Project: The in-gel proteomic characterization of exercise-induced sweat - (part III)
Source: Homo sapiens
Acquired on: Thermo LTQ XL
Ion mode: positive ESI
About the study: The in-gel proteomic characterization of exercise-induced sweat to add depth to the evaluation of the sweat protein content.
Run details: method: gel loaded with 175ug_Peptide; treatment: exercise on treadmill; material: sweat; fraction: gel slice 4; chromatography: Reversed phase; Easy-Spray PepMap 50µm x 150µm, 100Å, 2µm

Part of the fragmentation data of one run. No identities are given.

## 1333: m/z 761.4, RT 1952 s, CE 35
360.1 (24), 431.3 (16), 587.3 (18), 646.9 (42), 717.1 (16), 725.0 (40), 738.7 (15), 742.8 (100), 743.5 (84), 744.4 (86)

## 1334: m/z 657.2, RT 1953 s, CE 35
204.0 (18), 366.1 (59), 543.0 (29), 562.8 (16), 610.9 (16), 620.9 (32), 637.0 (18), 638.4 (43), 639.0 (100), 640.2 (16)

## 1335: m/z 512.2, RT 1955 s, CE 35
204.1 (13), 366.1 (10), 418.0 (9), 419.1 (7), 449.4 (7), 468.0 (16), 476.3 (17), 492.2 (6), 493.9 (100), 494.9 (16)

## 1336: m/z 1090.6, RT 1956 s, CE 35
671.2 (6), 761.4 (58), 961.6 (16), 975.6 (11), 1051.6 (6), 1058.3 (6), 1070.5 (6), 1072.1 (63), 1072.7 (100), 1073.6 (7)

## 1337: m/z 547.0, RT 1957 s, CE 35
358.0 (31), 370.1 (14), 453.0 (14), 502.5 (17), 510.4 (14), 511.1 (22), 527.0 (18), 528.2 (48), 528.9 (100), 529.6 (37)

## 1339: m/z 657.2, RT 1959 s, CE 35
204.1 (21), 366.2 (62), 542.9 (29), 562.9 (15), 612.9 (16), 621.0 (32), 637.1 (20), 638.4 (38), 639.1 (100), 640.0 (20)

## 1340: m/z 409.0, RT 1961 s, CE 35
266.1 (17), 279.1 (9), 323.1 (11), 355.1 (14), 365.0 (14), 373.2 (10), 390.2 (49), 391.0 (100), 392.0 (19), 409.0 (9)

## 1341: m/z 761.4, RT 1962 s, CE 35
360.3 (13), 647.1 (32), 714.8 (16), 717.0 (15), 725.0 (28), 738.9 (13), 742.1 (17), 742.8 (100), 743.4 (47), 744.3 (79)

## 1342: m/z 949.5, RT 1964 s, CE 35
505.4 (9), 531.3 (10), 549.4 (100), 834.9 (18), 858.6 (18), 905.5 (12), 912.9 (12), 930.8 (71), 931.6 (30), 932.6 (22)

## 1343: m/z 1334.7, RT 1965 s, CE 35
549.4 (77), 1145.3 (16), 1237.0 (27), 1273.6 (16), 1290.7 (100), 1298.7 (17), 1306.8 (17), 1315.8 (17), 1316.7 (79), 1317.7 (35)

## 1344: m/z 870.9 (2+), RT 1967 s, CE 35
756.0 (22), 757.0 (19), 797.8 (29), 806.6 (37), 813.5 (19), 835.1 (17), 851.3 (38), 852.3 (100), 853.3 (60), 854.2 (17)

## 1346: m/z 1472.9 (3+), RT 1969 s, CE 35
1054.6 (20), 1135.7 (45), 1237.3 (32), 1317.9 (36), 1318.8 (40), 1375.2 (22), 1391.2 (24), 1399.2 (100), 1400.0 (38), 1454.5 (25)

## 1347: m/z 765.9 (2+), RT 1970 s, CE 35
549.5 (24), 651.3 (31), 652.0 (30), 664.3 (18), 719.7 (23), 745.3 (22), 747.1 (92), 748.1 (100), 949.5 (36), 1162.5 (24)

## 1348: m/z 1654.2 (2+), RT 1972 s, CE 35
1053.2 (15), 1054.2 (14), 1236.1 (21), 1317.4 (45), 1390.7 (29), 1398.4 (55), 1471.4 (94), 1572.7 (28), 1573.5 (28), 1580.9 (100)

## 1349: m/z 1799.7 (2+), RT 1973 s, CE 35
736.3 (1), 1126.6 (2), 1471.2 (5), 1572.7 (3), 1580.5 (8), 1581.3 (3), 1653.7 (100), 1655.7 (2), 1657.4 (1), 1940.1 (2)

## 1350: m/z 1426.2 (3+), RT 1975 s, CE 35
1135.7 (7), 1231.6 (100), 1232.7 (6), 1328.7 (19), 1408.3 (7), 1582.4 (8), 1653.1 (7), 1663.3 (17), 1664.4 (17), 1809.5 (12)

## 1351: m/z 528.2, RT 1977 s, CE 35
204.0 (27), 366.3 (21), 434.1 (14), 435.0 (11), 483.2 (12), 484.1 (14), 491.9 (20), 509.4 (41), 510.1 (100), 511.0 (32)

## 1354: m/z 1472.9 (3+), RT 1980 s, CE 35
1136.2 (93), 1279.3 (49), 1318.3 (58), 1319.2 (30), 1366.4 (28), 1376.0 (69), 1391.9 (35), 1400.1 (100), 1454.7 (39), 1880.9 (31)

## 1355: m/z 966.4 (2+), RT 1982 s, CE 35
397.0 (20), 603.4 (43), 718.4 (18), 797.1 (56), 829.5 (28), 846.5 (27), 1160.6 (100), 1161.6 (20), 1275.6 (26), 1329.5 (48)

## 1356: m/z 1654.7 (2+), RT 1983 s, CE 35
1053.6 (17), 1135.0 (20), 1309.1 (18), 1398.0 (23), 1398.7 (28), 1462.7 (30), 1471.4 (68), 1572.9 (20), 1580.5 (35), 1581.2 (100)

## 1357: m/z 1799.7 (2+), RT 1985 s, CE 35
1361.4 (6), 1470.7 (5), 1580.2 (6), 1644.5 (4), 1648.6 (4), 1653.1 (100), 1653.8 (28), 1698.6 (5), 1755.7 (4), 1768.2 (6)

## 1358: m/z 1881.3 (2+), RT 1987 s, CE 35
1033.5 (2), 1399.1 (7), 1471.6 (5), 1479.7 (7), 1552.7 (12), 1662.1 (14), 1735.2 (100), 1765.7 (2), 1800.6 (3), 1862.7 (5)

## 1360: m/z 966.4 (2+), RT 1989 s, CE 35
397.1 (18), 603.4 (40), 718.4 (17), 797.1 (47), 829.5 (31), 846.5 (30), 1160.6 (100), 1161.8 (22), 1275.6 (30), 1329.5 (60)

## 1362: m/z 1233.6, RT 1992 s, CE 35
605.2 (8), 611.3 (16), 655.3 (7), 741.1 (6), 752.1 (8), 770.4 (14), 915.5 (9), 933.3 (23), 1215.5 (28), 1216.5 (100)

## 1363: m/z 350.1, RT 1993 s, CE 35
136.0 (6), 207.0 (57), 235.0 (100), 278.2 (19), 279.1 (47), 307.0 (4), 322.1 (4), 331.3 (6), 332.1 (22), 333.1 (6)

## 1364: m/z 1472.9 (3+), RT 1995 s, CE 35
1208.6 (19), 1309.7 (19), 1319.4 (23), 1327.8 (21), 1345.6 (25), 1376.3 (37), 1400.1 (100), 1437.8 (18), 1735.6 (43), 1881.2 (61)

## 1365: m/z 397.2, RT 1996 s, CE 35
183.1 (9), 187.1 (35), 210.9 (9), 303.0 (8), 353.1 (19), 360.9 (12), 369.0 (16), 378.4 (33), 379.1 (100), 380.1 (23)

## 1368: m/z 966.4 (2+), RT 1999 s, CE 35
603.4 (36), 718.5 (24), 796.9 (28), 829.5 (26), 846.6 (24), 947.9 (30), 948.8 (24), 1160.6 (100), 1161.7 (21), 1329.6 (55)

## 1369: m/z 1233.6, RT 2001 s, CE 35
464.3 (11), 611.5 (9), 753.2 (12), 770.2 (17), 888.3 (9), 915.3 (19), 933.4 (15), 1215.0 (17), 1215.9 (42), 1216.7 (100)

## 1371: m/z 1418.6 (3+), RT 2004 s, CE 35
1159.4 (16), 1224.1 (18), 1224.8 (22), 1320.9 (28), 1321.5 (39), 1572.2 (39), 1653.2 (100), 1653.9 (34), 1717.7 (20), 1798.7 (53)

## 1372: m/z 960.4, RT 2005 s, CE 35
301.1 (15), 823.8 (13), 846.0 (21), 916.0 (14), 921.5 (17), 923.9 (26), 924.9 (13), 932.9 (13), 941.5 (63), 942.4 (100)

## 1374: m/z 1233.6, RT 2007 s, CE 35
464.4 (9), 605.4 (8), 752.6 (10), 818.3 (8), 915.2 (19), 933.4 (13), 1188.5 (11), 1214.9 (32), 1215.8 (28), 1216.6 (100)

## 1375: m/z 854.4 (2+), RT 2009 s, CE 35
697.6 (12), 739.9 (42), 807.8 (17), 809.9 (15), 817.9 (27), 834.0 (19), 835.0 (15), 836.0 (100), 837.0 (29), 1045.5 (16)

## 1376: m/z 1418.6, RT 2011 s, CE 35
952.4 (37), 1112.4 (38), 1224.3 (77), 1288.8 (45), 1321.1 (100), 1356.7 (34), 1381.9 (92), 1383.7 (34), 1399.6 (94), 1400.7 (62)

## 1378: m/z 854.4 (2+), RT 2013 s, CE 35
697.5 (19), 740.1 (21), 807.9 (27), 817.3 (18), 818.0 (23), 819.1 (20), 834.0 (23), 835.7 (100), 836.5 (49), 837.1 (33)

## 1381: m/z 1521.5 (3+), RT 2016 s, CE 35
915.0 (65), 1275.2 (48), 1327.0 (47), 1346.3 (65), 1357.6 (77), 1361.6 (53), 1423.6 (100), 1502.8 (75), 1503.6 (53), 1587.1 (74)

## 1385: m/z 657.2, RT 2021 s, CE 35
204.1 (24), 366.1 (66), 543.0 (15), 563.0 (16), 611.0 (17), 621.1 (21), 638.3 (15), 639.0 (100), 639.9 (16), 647.5 (15)

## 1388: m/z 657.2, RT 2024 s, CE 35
204.0 (20), 366.2 (69), 543.2 (20), 562.8 (16), 610.7 (16), 613.0 (17), 620.9 (31), 637.0 (18), 638.3 (25), 639.0 (100)

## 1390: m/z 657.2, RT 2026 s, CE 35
204.0 (23), 274.1 (15), 366.1 (69), 542.8 (28), 563.0 (19), 611.0 (24), 620.9 (25), 638.3 (22), 638.9 (100), 640.0 (25)

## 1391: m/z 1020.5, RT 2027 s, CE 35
488.1 (15), 670.3 (60), 688.4 (22), 820.4 (100), 852.3 (34), 870.3 (26), 888.4 (20), 1001.8 (40), 1002.6 (25), 1003.5 (15)

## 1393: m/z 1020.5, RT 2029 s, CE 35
389.2 (15), 488.1 (14), 670.3 (69), 688.4 (23), 820.4 (100), 852.4 (36), 870.5 (19), 1001.8 (20), 1002.5 (21), 1003.4 (19)

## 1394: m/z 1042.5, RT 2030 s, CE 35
882.7 (7), 910.2 (3), 927.9 (4), 928.8 (5), 953.7 (3), 1005.7 (3), 1012.4 (4), 1023.6 (9), 1024.7 (21), 1025.5 (100)

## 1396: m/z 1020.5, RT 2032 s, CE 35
389.2 (14), 670.3 (49), 688.5 (23), 739.3 (18), 757.2 (14), 820.4 (100), 852.5 (32), 870.5 (21), 1001.8 (17), 1002.6 (27)

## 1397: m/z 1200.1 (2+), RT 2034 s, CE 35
746.5 (43), 847.5 (72), 918.5 (100), 989.5 (53), 1090.5 (66), 1161.5 (63), 1182.6 (55), 1291.4 (51), 1463.6 (59), 1653.7 (43)

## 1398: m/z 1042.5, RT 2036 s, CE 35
882.6 (9), 910.4 (4), 927.6 (4), 928.5 (5), 953.4 (6), 1007.7 (4), 1012.8 (4), 1023.8 (10), 1025.0 (19), 1025.6 (100)

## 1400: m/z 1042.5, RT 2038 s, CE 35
882.7 (6), 910.7 (5), 927.7 (4), 928.7 (3), 953.7 (4), 995.7 (3), 1009.6 (2), 1012.4 (6), 1023.9 (11), 1025.5 (100)

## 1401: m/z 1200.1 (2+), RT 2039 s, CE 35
847.5 (47), 918.5 (90), 989.6 (59), 1164.0 (54), 1181.6 (68), 1182.5 (100), 1392.8 (49), 1410.7 (46), 1463.7 (82), 1653.9 (41)

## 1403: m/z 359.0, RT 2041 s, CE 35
288.0 (6), 314.5 (6), 315.1 (11), 323.2 (6), 330.9 (5), 339.0 (7), 340.3 (37), 341.1 (100), 342.1 (8), 358.7 (7)

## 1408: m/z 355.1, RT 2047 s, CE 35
267.1 (100), 284.9 (15), 309.1 (7), 310.5 (8), 311.1 (9), 313.9 (7), 336.5 (47), 337.1 (71), 338.1 (9), 354.8 (12)

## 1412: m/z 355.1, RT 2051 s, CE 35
267.0 (100), 285.0 (13), 311.0 (9), 314.1 (6), 319.0 (5), 327.1 (6), 336.3 (38), 337.1 (85), 338.2 (11), 354.9 (10)

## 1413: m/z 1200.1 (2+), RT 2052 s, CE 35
1027.8 (27), 1058.6 (32), 1071.8 (33), 1118.7 (44), 1121.8 (33), 1162.3 (35), 1164.0 (28), 1169.4 (71), 1181.6 (100), 1182.5 (39)

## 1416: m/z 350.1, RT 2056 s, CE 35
207.2 (53), 235.1 (100), 278.1 (20), 279.2 (56), 306.1 (7), 307.0 (7), 331.3 (22), 332.0 (47), 332.8 (14), 349.9 (5)

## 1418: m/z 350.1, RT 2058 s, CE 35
136.1 (8), 207.0 (66), 234.5 (21), 235.2 (100), 278.0 (27), 279.1 (59), 322.1 (9), 331.4 (22), 332.1 (39), 333.0 (14)

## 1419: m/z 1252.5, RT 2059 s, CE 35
464.4 (27), 611.2 (56), 789.2 (44), 934.5 (26), 952.3 (100), 1150.8 (44), 1197.9 (27), 1221.0 (28), 1233.4 (84), 1234.5 (90)

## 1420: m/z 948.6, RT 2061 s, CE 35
328.1 (5), 491.1 (5), 604.4 (8), 832.9 (5), 833.6 (100), 912.0 (7), 928.9 (5), 929.9 (20), 930.9 (29), 931.7 (16)

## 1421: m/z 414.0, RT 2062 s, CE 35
184.1 (38), 267.2 (13), 369.3 (12), 370.1 (31), 377.3 (13), 378.3 (12), 385.2 (13), 395.0 (80), 396.1 (100), 397.1 (18)

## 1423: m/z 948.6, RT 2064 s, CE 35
441.4 (6), 491.2 (8), 604.3 (7), 833.0 (5), 833.6 (100), 902.8 (6), 903.8 (5), 929.7 (12), 930.6 (28), 931.6 (21)

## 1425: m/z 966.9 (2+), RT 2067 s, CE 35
452.0 (22), 796.9 (24), 797.6 (25), 852.8 (22), 948.5 (100), 949.4 (51), 1160.7 (71), 1161.7 (65), 1275.8 (25), 1329.6 (49)

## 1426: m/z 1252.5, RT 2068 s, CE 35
464.5 (19), 568.3 (25), 788.8 (20), 907.2 (23), 934.1 (16), 987.9 (17), 988.7 (32), 1179.1 (29), 1233.5 (45), 1234.6 (100)

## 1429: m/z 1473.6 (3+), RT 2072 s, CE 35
986.0 (12), 1136.2 (25), 1318.7 (40), 1391.0 (18), 1399.8 (100), 1400.8 (12), 1419.6 (13), 1454.8 (28), 1455.6 (31), 1730.9 (13)

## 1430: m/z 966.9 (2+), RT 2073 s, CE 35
603.5 (44), 797.1 (67), 852.7 (40), 930.7 (35), 948.5 (100), 949.4 (38), 1160.6 (75), 1161.7 (42), 1329.6 (35), 1330.6 (35)

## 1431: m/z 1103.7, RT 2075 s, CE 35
333.2 (22), 478.3 (100), 606.3 (54), 607.3 (20), 719.4 (31), 889.7 (38), 989.8 (15), 1059.4 (19), 1085.7 (47), 1086.6 (46)

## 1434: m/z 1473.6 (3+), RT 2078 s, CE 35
1136.0 (39), 1136.7 (46), 1318.4 (76), 1319.2 (35), 1399.7 (100), 1400.7 (57), 1437.5 (48), 1443.8 (44), 1446.6 (41), 1454.8 (68)

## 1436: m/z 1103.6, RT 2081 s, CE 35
478.3 (100), 606.4 (69), 719.4 (26), 988.5 (24), 1059.7 (25), 1067.3 (50), 1073.1 (27), 1083.3 (33), 1084.8 (56), 1085.8 (65)

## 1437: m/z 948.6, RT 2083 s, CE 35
812.0 (11), 820.6 (11), 833.7 (100), 902.0 (14), 911.9 (10), 920.9 (15), 926.5 (11), 929.8 (32), 930.4 (53), 931.3 (31)

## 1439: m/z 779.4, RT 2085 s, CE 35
480.3 (28), 534.2 (17), 551.3 (36), 664.3 (45), 666.4 (45), 734.3 (20), 744.4 (21), 751.4 (41), 761.3 (91), 762.4 (100)

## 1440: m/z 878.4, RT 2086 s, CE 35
664.4 (12), 761.4 (16), 765.4 (50), 779.5 (12), 833.4 (19), 843.5 (15), 850.5 (59), 859.7 (12), 860.5 (78), 861.4 (100)

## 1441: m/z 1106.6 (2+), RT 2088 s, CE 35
779.3 (43), 878.4 (63), 956.8 (51), 991.5 (59), 1091.6 (100), 1220.6 (63), 1333.6 (85), 1432.7 (57), 1547.7 (83), 1548.8 (61)

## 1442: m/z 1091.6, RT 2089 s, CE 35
403.2 (23), 672.4 (22), 857.5 (31), 874.4 (22), 910.6 (23), 911.5 (29), 928.4 (45), 945.4 (24), 1073.8 (35), 1074.6 (100)

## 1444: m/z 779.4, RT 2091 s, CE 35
480.2 (26), 534.3 (15), 551.3 (34), 664.4 (36), 666.4 (43), 734.4 (15), 744.4 (20), 751.4 (38), 761.4 (72), 762.4 (100)

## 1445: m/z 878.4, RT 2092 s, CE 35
664.3 (14), 761.4 (18), 764.9 (15), 765.5 (43), 779.4 (13), 833.5 (15), 843.5 (15), 850.4 (62), 860.5 (76), 861.4 (100)

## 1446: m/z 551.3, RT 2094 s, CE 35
252.1 (29), 347.2 (10), 363.1 (9), 437.3 (12), 438.2 (13), 506.2 (15), 516.3 (14), 523.3 (34), 533.4 (56), 534.3 (100)

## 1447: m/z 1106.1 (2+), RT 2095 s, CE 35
779.4 (42), 878.5 (59), 956.5 (36), 991.5 (54), 1091.6 (100), 1220.7 (51), 1333.7 (91), 1432.6 (63), 1547.7 (77), 1548.8 (61)

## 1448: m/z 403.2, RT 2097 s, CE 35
147.1 (6), 186.0 (19), 218.1 (16), 239.1 (5), 257.0 (21), 289.1 (5), 368.3 (11), 384.3 (7), 385.1 (21), 386.2 (100)

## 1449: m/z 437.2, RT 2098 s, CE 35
156.0 (9), 221.0 (13), 249.1 (77), 251.0 (13), 267.1 (63), 324.1 (27), 352.2 (9), 408.6 (10), 409.3 (100), 419.1 (93)

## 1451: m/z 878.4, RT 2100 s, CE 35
551.3 (12), 664.4 (11), 761.4 (18), 765.4 (51), 779.4 (14), 833.5 (15), 843.5 (18), 850.5 (60), 860.4 (82), 861.4 (100)

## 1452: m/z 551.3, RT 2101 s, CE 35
252.1 (26), 347.2 (10), 363.2 (8), 437.3 (9), 438.2 (13), 506.1 (16), 516.3 (14), 523.3 (29), 533.4 (50), 534.3 (100)

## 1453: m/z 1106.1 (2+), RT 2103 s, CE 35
878.4 (44), 956.7 (34), 1088.7 (100), 1089.6 (46), 1091.5 (63), 1220.6 (37), 1333.6 (63), 1432.8 (39), 1547.6 (53), 1548.7 (39)

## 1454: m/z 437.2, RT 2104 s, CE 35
156.0 (9), 221.1 (13), 249.1 (69), 251.0 (10), 267.0 (60), 324.2 (25), 352.1 (11), 409.2 (100), 418.7 (11), 419.3 (68)

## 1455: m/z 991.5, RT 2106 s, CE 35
777.4 (12), 805.5 (12), 860.5 (23), 878.4 (97), 892.6 (17), 946.5 (18), 956.5 (13), 963.5 (65), 973.4 (100), 974.5 (96)

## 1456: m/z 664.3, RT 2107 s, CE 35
403.3 (10), 404.1 (11), 517.3 (11), 551.4 (19), 619.4 (17), 629.4 (13), 636.5 (41), 645.7 (17), 646.4 (62), 647.4 (100)

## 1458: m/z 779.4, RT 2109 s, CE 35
480.2 (27), 551.3 (33), 647.3 (14), 664.4 (40), 666.4 (38), 734.4 (16), 744.4 (21), 751.4 (40), 761.5 (67), 762.4 (100)

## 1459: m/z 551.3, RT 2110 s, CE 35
252.1 (24), 347.2 (8), 363.1 (8), 437.2 (8), 438.2 (11), 506.3 (12), 516.3 (14), 523.2 (30), 533.2 (43), 534.2 (100)

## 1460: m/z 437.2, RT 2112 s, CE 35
156.1 (8), 221.1 (14), 249.1 (72), 251.2 (10), 267.2 (54), 324.0 (28), 352.2 (10), 409.3 (100), 418.6 (13), 419.2 (82)

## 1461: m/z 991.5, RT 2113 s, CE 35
551.2 (15), 860.4 (28), 878.5 (89), 892.5 (24), 946.6 (19), 956.5 (17), 963.6 (72), 972.9 (32), 973.6 (90), 974.6 (100)

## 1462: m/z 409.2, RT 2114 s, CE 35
178.1 (100), 206.0 (45), 221.1 (15), 235.2 (12), 239.0 (9), 263.1 (55), 365.2 (9), 390.4 (13), 391.2 (50), 392.3 (88)

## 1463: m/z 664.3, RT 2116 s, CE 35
403.1 (18), 404.1 (16), 517.3 (19), 551.4 (24), 619.4 (15), 629.3 (16), 636.4 (39), 645.8 (30), 646.5 (71), 647.4 (100)

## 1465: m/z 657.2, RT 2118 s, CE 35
204.0 (39), 274.1 (13), 292.0 (11), 366.2 (100), 542.9 (12), 563.0 (9), 620.9 (16), 638.5 (29), 639.2 (34), 647.5 (13)

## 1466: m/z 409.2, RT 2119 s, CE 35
178.1 (100), 206.0 (46), 221.0 (10), 235.2 (13), 263.1 (51), 296.1 (7), 365.2 (11), 390.4 (11), 391.1 (54), 392.2 (83)

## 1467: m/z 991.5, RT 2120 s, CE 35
860.4 (19), 876.5 (17), 878.6 (89), 892.4 (20), 945.7 (14), 946.6 (17), 963.5 (66), 973.0 (25), 973.6 (100), 974.5 (100)

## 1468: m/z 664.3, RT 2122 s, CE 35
375.2 (12), 403.3 (17), 404.2 (15), 517.2 (16), 551.3 (29), 619.4 (16), 629.4 (15), 636.5 (37), 646.3 (84), 647.3 (100)

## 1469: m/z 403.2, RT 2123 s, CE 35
186.0 (17), 218.2 (16), 257.1 (20), 289.2 (5), 359.1 (7), 368.2 (10), 384.4 (11), 385.1 (38), 386.2 (100), 387.0 (11)

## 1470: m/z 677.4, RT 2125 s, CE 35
257.1 (18), 375.1 (30), 417.2 (33), 446.1 (24), 517.3 (21), 641.0 (18), 642.3 (24), 658.2 (18), 659.2 (100), 660.4 (51)

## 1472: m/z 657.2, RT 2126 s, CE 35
204.1 (40), 274.1 (12), 292.1 (15), 366.1 (100), 543.0 (12), 563.0 (15), 621.0 (14), 636.9 (12), 638.2 (13), 639.0 (75)

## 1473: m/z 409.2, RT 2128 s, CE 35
178.1 (100), 206.0 (45), 221.1 (14), 235.2 (12), 263.1 (51), 365.1 (12), 374.2 (6), 390.4 (16), 391.1 (72), 392.2 (91)

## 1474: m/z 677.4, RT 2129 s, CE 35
257.1 (29), 400.3 (23), 417.2 (57), 446.1 (30), 582.9 (26), 641.1 (28), 642.4 (34), 657.0 (22), 659.0 (100), 660.1 (97)

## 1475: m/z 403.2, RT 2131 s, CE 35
147.1 (4), 186.0 (15), 218.2 (11), 239.1 (5), 257.2 (12), 359.1 (9), 368.2 (10), 384.2 (12), 385.1 (41), 386.3 (100)

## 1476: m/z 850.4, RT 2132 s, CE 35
551.3 (15), 605.3 (21), 647.3 (11), 664.3 (51), 718.3 (43), 779.4 (100), 813.8 (14), 831.8 (38), 832.7 (42), 833.5 (53)

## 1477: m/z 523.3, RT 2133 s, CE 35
224.2 (5), 437.2 (7), 438.3 (12), 462.2 (7), 479.1 (5), 487.0 (6), 489.0 (7), 504.2 (6), 505.1 (45), 506.2 (100)

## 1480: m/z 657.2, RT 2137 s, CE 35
204.0 (36), 274.1 (18), 366.1 (100), 542.8 (20), 562.9 (27), 620.9 (29), 636.9 (20), 638.2 (28), 638.9 (96), 639.7 (35)
